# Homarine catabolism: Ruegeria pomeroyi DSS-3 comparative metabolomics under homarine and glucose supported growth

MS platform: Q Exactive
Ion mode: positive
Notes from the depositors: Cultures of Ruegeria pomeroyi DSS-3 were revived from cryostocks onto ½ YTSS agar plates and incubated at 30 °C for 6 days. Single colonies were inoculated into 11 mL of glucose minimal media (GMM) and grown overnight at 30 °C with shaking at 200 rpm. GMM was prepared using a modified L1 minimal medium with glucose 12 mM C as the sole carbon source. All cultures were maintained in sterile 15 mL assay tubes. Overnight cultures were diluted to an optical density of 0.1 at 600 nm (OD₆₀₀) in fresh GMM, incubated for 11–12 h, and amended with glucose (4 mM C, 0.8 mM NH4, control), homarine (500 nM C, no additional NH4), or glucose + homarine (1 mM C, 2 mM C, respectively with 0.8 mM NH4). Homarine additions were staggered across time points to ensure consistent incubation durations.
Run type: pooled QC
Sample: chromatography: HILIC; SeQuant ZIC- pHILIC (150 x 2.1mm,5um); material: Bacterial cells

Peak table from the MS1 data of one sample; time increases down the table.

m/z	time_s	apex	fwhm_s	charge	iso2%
221.0235	638	2.3e4	54	-	-
204.0098	638	2.1e4	7	-	-
239.9643	638	1.8e4	7	-	-
130.9667	638	1.7e4	57	-	-
130.0864	639	6.5e4	14	-	-
164.1009	639	6.2e4	37	-	-
180.1211	639	3.5e4	34	-	-
170.1308	639	2.9e4	38	-	-
174.0762	640	4.5e4	10	-	-
261.1210	640	4.3e4	66	-	-
233.0355	640	3.4e4	11	-	-
119.0717	640	3.0e4	38	-	-
173.0922	640	2.4e4	17	-	-
189.9850	640	2.1e4	10	-	-
176.0919	640	1.9e4	45	-	-
146.0813	640	1.8e4	53	-	-
152.0291	641	1.0e5	10	1	-
94.0657	641	9.0e4	55	-	-
171.0735	641	5.6e4	11	-	-
213.0848	641	3.3e4	12	-	-
124.0041	641	2.6e4	55	-	-
215.0376	641	1.8e4	9	-	-
174.0111	642	9.4e4	13	-	-
60.0674	642	2.9e4	15	-	-
161.9989	642	2.5e4	51	-	-
147.0745	642	2.1e4	16	-	-
339.2643	642	2.1e4	49	-	-
111.0395	642	1.9e4	63	-	-
232.0016	642	1.8e4	11	-	-
214.0036	642	1.7e4	8	-	-
234.0697	643	8.4e4	12	-	-
163.0329	643	6.9e4	84	-	-
152.1009	643	5.1e4	37	-	-
263.0738	643	3.4e4	14	-	-
155.9819	643	1.9e4	55	-	-
243.2068	643	1.7e4	69	-	-
356.8805	643	1.7e4	32	-	-
332.1622	644	1.7e4	26	-	-
254.0884	645	3.2e4	12	-	-
168.1211	645	2.9e4	33	-	-
137.0822	645	2.3e4	54	-	-
115.1233	646	5.9e4	91	-	-
276.0704	646	3.3e4	11	-	-
139.0917	646	2.3e4	36	-	-
217.1072	646	2.0e4	73	-	-
122.0066	648	1.5e5	62	1	-
134.0813	648	3.6e4	14	-	-
300.9769	649	8.0e4	54	-	-
186.9441	649	6.4e4	53	-	-
299.9429	649	5.5e4	50	1	23
259.9505	649	2.8e4	50	-	-
183.0285	649	2.8e4	50	-	-
189.0871	649	2.5e4	13	-	-
313.0004	649	2.3e4	38	-	-
203.9558	650	2.4e4	42	-	-
123.0807	651	2.8e4	64	-	-
195.9745	651	2.1e4	56	-	-
302.9743	651	2.0e4	50	-	-
141.0005	652	5.1e4	36	-	-
316.1884	653	4.9e4	63	-	-
298.9089	653	3.2e4	47	-	-
225.0209	653	2.5e4	45	-	-
120.9725	654	6.2e4	54	-	-
137.9839	654	4.7e4	66	-	-
192.0619	654	3.4e4	38	-	-
144.9275	655	6.0e4	57	-	-
165.0511	655	5.9e4	40	-	-
174.0875	655	2.1e4	21	-	-
167.0129	655	1.9e4	41	-	-
78.9564	657	2.4e4	59	-	-
124.1003	657	1.9e4	65	-	-
165.0010	658	2.9e4	16	-	-
199.0416	660	3.2e4	31	-	-
259.0084	660	2.2e4	56	-	-
301.9774	660	1.9e4	50	-	-
115.0506	661	1.8e4	64	-	-
206.0274	661	1.7e4	20	-	-
142.0518	662	4.1e4	58	-	-
173.1286	662	1.9e4	69	-	-
156.9908	662	1.7e4	12	-	-
137.9807	662	1.6e4	46	-	-
165.0638	663	2.1e4	45	-	-
188.1283	663	1.9e4	36	-	-
116.0458	663	1.7e4	10	-	-
136.9710	664	1.8e4	34	-	-
244.0793	667	7.8e4	28	-	-
196.0624	667	7.4e4	11	-	-
100.0248	667	2.9e4	61	-	-
352.0169	667	2.6e4	11	-	-
193.0437	667	2.6e4	8	-	-
219.0267	667	2.6e4	8	-	-
211.1694	667	2.0e4	72	-	-
192.0094	667	2.0e4	9	-	-
353.1306	667	1.7e4	5	-	-
195.0283	668	4.8e4	13	-	-
194.0776	668	3.7e4	9	-	-
182.0237	668	2.8e4	39	-	-
171.0512	668	2.6e4	12	-	-
181.0478	668	1.8e4	62	-	-
254.0530	668	1.7e4	8	-	-
197.0964	669	1.3e5	11	1	-
105.0428	669	6.8e4	48	-	-
137.0378	669	4.0e4	9	-	-
89.0715	669	2.8e4	68	-	-
213.0735	669	2.2e4	11	-	-
140.0374	669	2.0e4	59	-	-
184.0568	669	1.6e4	46	-	-
134.1005	670	1.3e5	10	-	-
312.1166	670	5.6e4	11	-	-
131.0817	670	4.0e4	16	-	-
151.0475	670	3.7e4	4	-	-
267.0994	670	2.7e4	8	-	-
215.1070	670	2.6e4	9	-	-
255.0869	670	2.4e4	10	-	-
125.0448	670	2.2e4	28	-	-
235.1041	670	2.1e4	9	-	-
270.1183	670	1.9e4	9	-	-
238.1228	671	6.0e4	12	-	-
232.0193	671	3.1e4	11	-	-
248.1363	671	3.0e4	8	-	-
179.0353	671	2.4e4	26	-	-
159.0766	671	1.9e4	10	-	-
94.0714	671	2.5e4	6	-	-
261.1125	672	5.1e4	9	-	-
283.0943	672	3.3e4	6	-	-
228.0689	672	3.2e4	91	-	-
242.2227	672	2.2e4	6	-	-
97.0845	672	2.1e4	6	-	-
95.0786	672	2.0e4	10	-	-
126.0665	673	3.1e4	7	-	-
142.1228	673	2.2e4	51	-	-
113.0462	673	1.9e4	75	-	-
188.0554	674	4.1e4	9	-	-
145.0973	674	3.6e4	66	-	-
124.0375	674	2.2e4	10	-	-
103.9561	674	2.0e4	61	-	-
230.2479	675	3.9e4	9	-	-
96.0813	675	2.9e4	11	-	-
176.1395	676	5.7e4	91	-	-
352.2596	676	4.2e4	30	-	-
141.0737	677	1.2e5	5	-	-
112.0397	677	6.6e4	13	-	-
95.0444	677	6.2e4	18	-	-
184.0456	677	5.4e4	38	-	-
73.0767	677	5.0e4	23	-	-
211.0360	677	3.3e4	7	-	-
95.0861	677	3.2e4	18	-	-
120.0908	677	2.5e4	13	-	-
152.0473	678	6.8e4	15	-	-
207.0144	678	5.2e4	12	-	-
337.1087	678	5.1e4	13	-	-
138.0662	678	4.9e4	15	-	-
316.1167	678	4.5e4	9	-	-
280.0918	678	4.3e4	5	-	-
146.0926	678	2.6e4	6	-	-
152.0319	679	1.7e5	12	-	-
209.0384	679	1.4e5	15	-	-
205.1296	679	1.4e5	10	-	-
359.0914	679	4.9e4	8	-	-
94.5460	679	4.9e4	23	-	-
183.0285	679	3.7e4	11	-	-
148.1122	679	2.8e4	21	-	-
315.1273	680	1.7e5	8	-	-
85.0290	680	6.7e4	12	-	-
120.0658	680	6.5e4	10	-	-
461.1840	680	6.4e4	9	-	-
119.0688	680	5.0e4	33	-	-
122.5473	680	4.9e4	18	-	-
355.0612	680	4.7e4	16	-	-
187.0306	680	3.5e4	13	-	-
337.0970	681	1.6e5	11	-	-
225.0538	681	1.6e5	13	-	-
431.0329	681	1.4e5	13	-	-
391.2842	681	1.2e5	11	-	-
146.6165	681	6.6e4	11	-	-
147.5385	681	6.5e4	10	-	-
60.0674	681	5.6e4	40	-	-
85.0766	681	5.5e4	6	-	-
349.1091	681	5.2e4	12	-	-
179.0353	681	4.7e4	8	-	-
521.0935	681	4.7e4	10	-	-
129.6676	681	4.0e4	11	-	-
130.4341	681	4.0e4	13	-	-
249.0309	681	3.6e4	18	-	-
123.6931	681	3.5e4	9	-	-
293.1454	682	9.1e4	6	-	-
133.0608	682	7.3e4	8	-	-
331.0925	682	6.2e4	9	-	-
122.0715	682	5.9e4	25	-	-
193.0586	682	5.3e4	12	-	-
140.0214	682	4.5e4	22	-	-
116.0709	682	4.3e4	18	-	-
229.1992	682	4.2e4	66	-	-
102.0666	682	3.7e4	22	-	-
129.0661	683	1.1e5	17	-	-
352.0584	683	6.6e4	14	-	-
686.0965	683	6.3e4	19	-	-
141.0472	683	6.2e4	11	-	-
453.0149	683	5.5e4	18	-	-
151.0968	683	3.5e4	10	-	-
132.1021	683	3.5e4	9	-	-
100.0398	683	3.3e4	14	-	-
150.0841	683	3.0e4	11	-	-
165.0708	684	1.3e5	39	-	-
251.0989	684	1.3e5	13	-	-
102.0918	684	8.1e4	225	-	-
226.0499	684	5.3e4	13	-	-
267.0765	684	5.2e4	18	-	-
227.1091	684	4.6e4	6	-	-
192.0617	684	4.2e4	6	-	-
85.0419	684	4.1e4	12	-	-
99.0557	684	4.0e4	5	-	-
132.0769	684	3.9e4	20	-	-
266.0425	684	3.7e4	10	-	-
124.0872	684	2.9e4	48	-	-
125.0712	684	1.1e5	14	-	-
364.9931	684	5.4e4	16	-	-
211.0747	684	3.5e4	9	-	-
417.0533	684	2.5e4	12	-	-
107.0707	684	2.2e4	13	-	-
72.0815	685	1.3e5	54	-	-
112.0622	685	7.1e4	14	-	-
127.0729	685	5.5e4	34	-	-
332.5621	685	4.9e4	11	-	-
397.0196	685	4.9e4	15	-	-
167.0679	685	3.6e4	55	-	-
120.0559	685	2.6e4	8	-	-
173.0922	686	9.6e4	13	-	-
136.0619	686	7.3e4	48	-	-
127.0868	686	3.1e4	35	-	-
69.0455	686	3.1e4	13	-	-
232.1196	687	3.0e4	16	-	-
140.0820	687	2.8e4	16	-	-
78.9564	687	2.5e4	9	-	-
104.1074	687	2.0e4	9	-	-
416.0512	688	9.0e4	16	-	-
114.5587	688	6.6e4	23	-	-
96.0449	688	4.9e4	9	-	-
137.9840	688	4.4e4	13	-	-
240.1426	688	3.1e4	13	-	-
117.1138	688	3.1e4	15	-	-
153.0906	688	2.8e4	20	-	-
182.0238	688	2.5e4	13	-	-
336.3261	688	2.4e4	10	-	-
128.1071	688	2.3e4	12	-	-
130.9666	688	2.2e4	10	-	-
131.0816	688	2.2e4	9	-	-
315.3010	688	2.1e4	11	-	-
112.0761	688	2.0e4	11	-	-
123.0555	689	1.5e5	28	-	-
84.0644	689	1.3e5	317	-	-
181.0308	689	1.1e5	13	-	-
105.0428	689	8.9e4	17	-	-
162.0762	689	7.3e4	13	-	-
117.0662	689	3.4e4	90	-	-
278.9033	689	2.8e4	8	-	-
259.9507	689	2.5e4	8	-	-
101.1078	689	2.4e4	9	-	-
313.0003	689	2.4e4	10	-	-
221.0234	689	2.4e4	10	-	-
302.9743	689	1.9e4	6	-	-
179.1625	689	1.8e4	11	-	-
167.0130	689	1.8e4	9	-	-
165.1387	689	1.8e4	7	-	-
300.9770	690	7.5e4	10	-	-
197.0085	690	6.8e4	16	-	-
355.0740	690	6.6e4	26	-	-
199.0415	690	3.1e4	15	-	-
84.0580	690	3.0e4	14	-	-
137.1155	690	2.5e4	8	-	-
377.0566	690	2.0e4	4	-	-
278.9951	691	7.5e4	16	1	25
120.9726	691	4.1e4	15	-	-
186.9441	691	3.5e4	8	-	-
182.0322	691	3.4e4	13	-	-
244.0930	691	3.0e4	12	-	-
225.0207	691	2.6e4	11	-	-
217.1297	691	2.4e4	10	-	-
295.0959	691	2.3e4	5	-	-
191.1108	691	2.2e4	11	-	-
82.0144	692	8.5e4	97	-	-
217.0821	692	5.0e4	13	-	-
115.0506	692	2.4e4	12	-	-
198.9498	692	2.3e4	10	-	-
259.0084	692	2.2e4	8	-	-
162.9292	692	1.8e4	7	-	-
140.9591	692	1.8e4	7	-	-
299.9428	693	4.1e4	8	-	-
275.0913	693	2.4e4	8	-	-
124.0041	693	2.1e4	9	-	-
148.1121	693	1.9e4	4	-	-
143.0485	694	5.7e4	60	-	-
316.1885	694	4.6e4	14	-	-
157.0286	694	3.9e4	10	-	-
139.0503	694	2.6e4	13	-	-
114.0665	694	2.4e4	12	-	-
316.0991	694	2.1e4	6	-	-
162.0088	695	5.0e4	69	-	-
214.0064	695	4.6e4	8	-	-
365.9772	695	3.7e4	6	-	-
212.0742	695	3.1e4	10	-	-
147.9837	695	2.5e4	11	-	-
155.9819	695	1.8e4	9	-	-
232.0044	696	8.8e4	6	-	-
361.0468	696	6.4e4	7	-	-
261.1210	696	5.9e4	16	-	-
308.0405	696	3.5e4	5	-	-
249.0160	696	3.3e4	6	-	-
292.0628	696	3.3e4	5	-	-
291.0287	696	3.0e4	7	-	-
236.0726	696	2.7e4	15	-	-
66.0346	696	2.7e4	20	-	-
198.1281	696	1.7e4	9	-	-
212.0529	697	1.4e5	8	-	-
221.1132	697	1.1e5	14	-	-
140.0375	697	2.9e4	14	-	-
106.0867	698	1.5e5	133	-	-
343.2959	699	4.3e4	7	-	-
161.1286	699	4.2e4	8	-	-
165.0637	699	3.3e4	6	-	-
235.0359	699	2.9e4	6	-	-
195.1227	699	2.6e4	11	-	-
308.0908	699	6.2e4	8	-	-
255.0953	699	5.7e4	8	-	-
112.0509	699	4.3e4	21	-	-
103.0507	699	4.2e4	15	-	-
207.9984	700	6.7e4	11	-	-
367.0941	700	5.5e4	4	-	-
94.5473	700	4.1e4	7	-	-
146.0926	700	3.3e4	7	-	-
508.1007	701	1.2e5	19	-	-
655.1436	702	1.0e5	7	-	-
75.1005	702	7.6e4	23	-	-
481.1168	702	5.3e4	5	-	-
186.0164	703	1.6e5	16	-	-
151.0353	703	9.7e4	91	-	-
780.2128	703	6.2e4	6	-	-
87.0559	703	5.7e4	95	-	-
175.0713	704	1.7e5	10	-	-
466.1345	704	8.2e4	16	-	-
465.1385	705	1.5e5	15	-	-
100.0762	705	1.4e5	305	-	-
268.0605	705	1.4e5	23	-	-
151.0680	705	1.2e5	10	-	-
138.0915	705	1.0e5	68	-	-
542.1130	705	8.1e4	6	-	-
132.0567	705	6.7e4	9	-	-
502.0965	705	6.7e4	8	-	-
340.0671	706	1.3e5	21	-	-
361.0594	706	1.0e5	11	-	-
253.0847	706	1.0e5	15	-	-
486.1188	706	8.9e4	19	-	-
396.3948	706	5.4e4	17	-	-
107.0607	707	1.1e5	12	-	-
145.9855	707	7.2e4	33	-	-
141.1136	708	1.3e5	42	-	-
229.0670	708	9.5e4	18	-	-
611.1893	709	1.5e5	15	-	-
82.0658	709	1.3e5	9	-	-
254.0805	709	1.3e5	11	-	-
501.2135	709	1.3e5	10	-	-
337.1530	709	9.7e4	15	-	-
85.0420	710	1.5e5	9	-	-
105.0744	710	8.9e4	47	-	-
227.0338	712	1.5e5	15	-	-
455.1233	712	1.2e5	9	-	-
152.0474	712	9.5e4	6	-	-
227.1014	712	8.5e4	7	-	-
633.1621	712	8.3e4	17	-	-
392.1160	713	1.5e5	13	-	-
671.2393	713	6.7e4	7	-	-
524.1860	714	1.7e5	11	-	-
379.1500	714	1.6e5	11	-	-
365.1057	714	1.1e5	30	-	-
395.1178	714	8.4e4	7	-	-
270.1483	714	6.4e4	6	-	-
136.0619	714	6.0e4	276	-	-
649.1363	714	5.8e4	5	-	-
248.1130	714	6.5e4	4	-	-
341.0623	714	5.4e4	9	-	-
103.0508	714	5.3e4	7	-	-
97.0401	714	5.3e4	11	-	-
176.1395	714	5.2e4	7	-	-
87.0559	714	4.9e4	61	-	-
67.0424	714	3.5e4	9	-	-
546.1811	715	8.2e4	9	-	-
207.9984	715	6.5e4	6	-	-
298.0526	715	3.8e4	5	-	-
274.2741	715	2.8e4	62	-	-
87.0446	717	8.5e4	8	-	-
133.0592	717	4.8e4	5	-	-
162.0088	717	4.6e4	144	-	-
367.0940	717	4.2e4	60	-	-
89.0424	717	3.4e4	5	-	-
250.0510	717	1.3e5	9	-	-
232.0044	717	5.2e4	11	-	-
236.0724	717	2.8e4	6	-	-
381.0796	717	2.3e4	7	-	-
220.1333	718	3.7e4	203	-	-
292.0628	718	3.1e4	9	-	-
